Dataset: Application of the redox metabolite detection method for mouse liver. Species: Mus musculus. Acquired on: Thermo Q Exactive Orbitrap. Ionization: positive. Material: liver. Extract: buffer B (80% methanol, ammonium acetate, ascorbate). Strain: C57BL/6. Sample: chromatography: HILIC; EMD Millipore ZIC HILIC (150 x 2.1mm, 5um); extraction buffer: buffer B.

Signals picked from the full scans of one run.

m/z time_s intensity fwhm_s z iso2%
137.003 360 6.3e4 19 - -
312.362 360 5.6e4 24 - -
335.033 360 5.5e4 21 - -
232.170 360 5.3e4 31 - -
473.177 360 4.6e4 15 - -
252.159 360 3.4e4 29 - -
118.100 362 1.7e5 13 - -
118.074 362 1.6e5 13 - -
118.068 362 9.1e4 15 - -
226.159 362 6.2e4 16 - -
148.025 362 6.0e4 163 - -
178.036 362 5.0e4 56 - -
357.283 362 4.5e4 35 - -
111.055 362 3.2e4 7 - -
163.075 363 9.1e4 13 - -
479.150 363 8.5e4 16 - -
285.083 363 7.0e4 19 - -
115.112 363 6.6e4 27 - -
195.102 363 6.0e4 30 - -
322.259 363 5.5e4 15 - -
233.051 363 5.1e4 15 - -
108.056 363 4.1e4 13 - -
247.226 363 3.6e4 12 - -
91.769 363 3.3e4 16 - -
129.066 365 1.7e5 19 - -
176.139 365 8.6e4 22 - -
73.076 365 4.4e4 18 - -
140.068 366 1.9e5 21 - -
434.335 366 1.0e5 62 - -
403.305 366 9.7e4 128 - -
327.253 366 8.6e4 57 - -
256.263 366 8.3e4 10 - -
205.086 366 8.2e4 370 - -
102.055 366 8.1e4 32 - -
230.140 366 7.6e4 63 - -
288.191 366 7.4e4 15 - -
577.413 366 6.6e4 48 - -
614.482 366 6.1e4 28 - -
400.254 366 6.0e4 56 - -
463.147 366 5.0e4 244 - -
